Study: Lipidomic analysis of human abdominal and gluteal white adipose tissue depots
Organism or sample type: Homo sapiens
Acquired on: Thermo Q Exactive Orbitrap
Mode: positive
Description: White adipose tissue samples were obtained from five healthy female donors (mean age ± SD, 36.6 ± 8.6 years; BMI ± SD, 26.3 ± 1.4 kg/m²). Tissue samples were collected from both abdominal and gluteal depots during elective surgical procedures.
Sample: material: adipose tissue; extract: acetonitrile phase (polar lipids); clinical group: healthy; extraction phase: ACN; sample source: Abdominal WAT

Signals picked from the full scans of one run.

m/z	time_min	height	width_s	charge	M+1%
334.311	4.98	3.1e5	11	-	-
813.575	4.98	2.5e5	11	2	89
788.610	4.98	1.5e5	37	-	-
363.252	4.98	1.1e5	59	-	-
356.279	4.98	9.8e4	53	-	-
399.359	4.98	8.8e4	13	-	-
307.857	4.98	7.5e4	126	-	-
469.394	4.98	6.4e4	21	-	-
830.554	5.03	4.2e5	11	-	-
791.561	5.03	4.2e5	13	2	81
533.719	5.03	3.5e5	13	3	70
392.266	5.03	2.3e5	360	-	-
277.217	5.03	7.1e4	371	-	-
373.322	5.03	7.1e4	19	-	-
340.394	5.07	4.9e5	53	1	25
769.548	5.07	4.6e5	19	2	86
519.044	5.07	3.0e5	16	3	107
532.402	5.07	2.1e5	13	-	-
744.585	5.07	1.7e5	21	-	-
408.310	5.07	1.5e5	75	-	-
515.211	5.07	9.9e4	19	-	-
466.412	5.07	8.6e4	69	-	-
411.173	5.07	6.1e4	13	-	-
674.414	5.07	5.6e4	21	-	-
379.236	5.12	3.0e5	24	-	-
504.703	5.12	1.5e5	19	-	-
431.385	5.12	1.2e5	48	-	-
406.330	5.12	6.2e4	13	-	-
270.215	5.12	5.4e4	91	-	-
458.421	5.16	3.0e5	13	-	-
700.558	5.16	1.8e5	21	-	-
447.223	5.16	1.5e5	27	-	-
464.214	5.16	6.9e4	13	-	-
444.442	5.21	1.6e5	26	-	-
395.389	5.21	7.0e4	27	-	-
477.097	5.21	5.9e4	16	-	-
656.531	5.25	1.5e5	19	-	-
510.393	5.25	1.3e5	24	-	-
317.306	5.25	1.2e5	53	-	-
739.889	5.25	6.7e4	11	-	-
448.322	5.29	5.4e5	8	-	-
518.406	5.29	9.4e4	109	-	-
338.342	5.29	6.0e4	37	-	-
263.237	5.29	5.7e4	16	-	-
1052.644	5.34	4.3e5	11	-	-
371.102	5.34	4.0e5	11	-	-
565.406	5.34	3.7e5	21	-	-
612.505	5.34	1.8e5	16	-	-
281.175	5.34	7.5e4	376	-	-
420.296	5.34	5.9e4	32	-	-
546.401	5.38	1.2e5	32	-	-
261.112	5.38	6.6e4	29	-	-
336.129	5.38	6.6e4	80	-	-
334.876	5.38	5.9e4	123	-	-
483.345	5.43	3.3e5	13	-	-
481.875	5.43	2.9e5	29	2	58
568.479	5.43	2.4e5	13	-	-
375.845	5.43	7.3e4	320	-	-
503.888	5.47	3.4e5	45	-	-
566.410	5.47	1.9e5	16	-	-
427.266	5.47	1.3e5	130	-	-
1168.853	5.47	7.8e4	26	-	-
463.319	5.51	5.4e5	8	-	-
423.329	5.51	3.3e5	16	-	-
524.453	5.51	2.0e5	18	-	-
1124.827	5.51	1.0e5	48	1	79
581.400	5.56	1.3e5	11	-	-
473.325	5.56	8.8e4	37	-	-
702.864	5.56	7.1e4	24	-	-
803.545	5.60	5.0e5	34	1	49
454.294	5.60	3.7e5	77	1	26
504.389	5.60	2.1e5	48	-	-
356.353	5.60	8.2e4	11	-	-
773.484	5.60	8.2e4	125	-	-
342.374	5.60	6.3e4	123	-	-
450.359	5.65	2.6e5	56	-	-
480.427	5.65	2.6e5	16	-	-
640.896	5.65	2.3e5	296	-	-
1080.800	5.65	1.4e5	56	1	77
391.312	5.65	1.1e5	29	-	-
375.347	5.65	9.1e4	64	-	-
260.158	5.65	8.2e4	56	-	-
413.296	5.65	7.9e4	26	-	-
357.148	5.69	4.8e5	61	-	-
266.173	5.69	4.0e5	13	-	-
812.543	5.69	3.9e5	11	-	-
816.574	5.69	3.7e5	29	1	56
371.163	5.69	3.6e5	32	-	-
458.421	5.69	2.1e5	11	-	-
343.132	5.69	2.1e5	18	-	-
1036.774	5.69	2.0e5	48	1	56
425.135	5.69	2.0e5	45	-	-
439.151	5.69	1.7e5	24	-	-
385.179	5.69	1.5e5	66	-	-
310.311	5.69	1.4e5	32	-	-
474.380	5.69	1.3e5	101	-	-
261.149	5.69	1.1e5	48	-	-
507.367	5.69	1.1e5	18	-	-
493.123	5.69	9.9e4	328	-	-
300.218	5.69	7.5e4	374	-	-
287.149	5.69	7.0e4	69	-	-
306.243	5.69	7.0e4	32	-	-
411.173	5.69	6.9e4	32	-	-
572.847	5.69	6.8e4	72	-	-
521.850	5.69	6.6e4	37	-	-
363.311	5.69	5.6e4	16	-	-
554.479	5.74	4.2e5	13	1	35
830.554	5.74	3.6e5	11	-	-
840.657	5.74	3.0e5	13	1	67
845.613	5.74	2.5e5	11	-	-
992.747	5.74	2.4e5	45	1	72
814.560	5.74	2.2e5	32	-	-
659.289	5.74	1.4e5	13	-	-
317.886	5.74	1.2e5	424	-	-
460.365	5.74	1.1e5	156	-	-
365.278	5.74	1.1e5	19	-	-
688.499	5.74	1.1e5	26	-	-
257.100	5.74	8.2e4	13	-	-
259.191	5.78	4.5e5	13	-	-
402.359	5.78	4.3e5	13	-	-
767.389	5.78	2.4e5	61	1	53
436.400	5.78	1.9e5	16	-	-
584.381	5.78	9.6e4	306	-	-
255.160	5.78	7.9e4	371	-	-
743.504	5.78	6.7e4	21	-	-
378.901	5.78	5.2e4	18	-	-
527.516	5.82	3.9e5	11	-	-
948.721	5.82	2.7e5	42	1	52
783.576	5.82	2.6e5	18	-	-
359.205	5.82	8.9e4	363	-	-
405.301	5.82	7.1e4	45	-	-
299.222	5.82	6.0e4	24	-	-
376.270	5.82	5.7e4	224	-	-
904.695	5.87	3.5e5	50	1	44
823.605	5.87	2.8e5	13	-	-
412.306	5.87	2.5e5	18	2	55
521.379	5.87	2.2e5	11	-	-
510.393	5.87	1.9e5	11	-	-
519.360	5.87	1.2e5	34	-	-
414.184	5.87	1.0e5	379	-	-
448.337	5.87	9.5e4	16	-	-
252.189	5.87	9.1e4	368	-	-
443.833	5.87	5.9e4	21	-	-
461.364	5.91	4.1e5	53	2	47
640.394	5.91	3.0e5	355	-	-
829.618	5.91	2.5e5	21	1	53
298.311	5.96	2.1e5	13	-	-
392.374	5.96	1.3e5	24	-	-
427.283	5.96	8.1e4	37	-	-
482.857	5.96	5.4e4	32	-	-
860.668	6.00	3.7e5	53	1	51
824.663	6.00	1.6e5	24	1	51
397.320	6.00	1.1e5	13	-	-
419.332	6.00	8.4e4	16	-	-
481.285	6.04	4.2e5	56	1	36
816.642	6.04	4.1e5	48	1	47
362.343	6.04	2.8e5	8	-	-
490.346	6.04	1.1e5	50	-	-
297.083	6.04	6.9e4	13	-	-
560.873	6.04	6.9e4	136	-	-
269.175	6.04	5.2e4	42	-	-
336.327	6.09	1.7e5	19	-	-
553.896	6.09	7.1e4	21	-	-
301.294	6.09	4.9e4	29	-	-
772.616	6.13	4.0e5	45	1	43
641.398	6.13	8.9e4	245	-	-
538.146	6.18	2.6e5	21	1	45
497.259	6.18	1.3e5	53	-	-
257.137	6.18	6.6e4	37	-	-
831.576	6.18	5.6e4	16	-	-
796.550	6.18	4.9e4	13	-	-
728.589	6.22	3.5e5	48	1	43
389.589	6.22	1.0e5	266	-	-
417.347	6.22	5.9e4	19	-	-
454.463	6.27	7.6e4	26	-	-
640.836	6.27	5.2e4	16	-	-
376.315	6.31	4.5e5	13	2	60
707.595	6.31	3.6e5	11	1	47
751.621	6.31	2.1e5	19	1	46
747.363	6.31	7.7e4	32	-	-
457.273	6.35	4.5e5	56	1	33
684.563	6.35	3.3e5	45	1	46
307.857	6.35	7.1e4	208	-	-
526.363	6.35	5.3e4	13	-	-
731.389	6.40	2.3e5	53	1	35
389.255	6.40	1.5e5	325	-	-
373.901	6.40	5.2e4	133	-	-
363.311	6.40	4.4e4	26	-	-
822.484	6.44	4.2e5	11	-	-
801.554	6.44	4.1e5	11	-	-
640.537	6.44	3.3e5	48	1	35
744.445	6.44	3.2e5	40	1	46
726.434	6.44	1.2e5	37	-	-
324.327	6.44	1.1e5	66	-	-
499.306	6.44	1.0e5	77	-	-
661.466	6.44	6.8e4	24	-	-
316.213	6.44	6.0e4	149	-	-
716.402	6.48	4.0e5	13	1	59
606.333	6.48	3.6e5	11	-	-
741.494	6.48	3.4e5	21	-	-
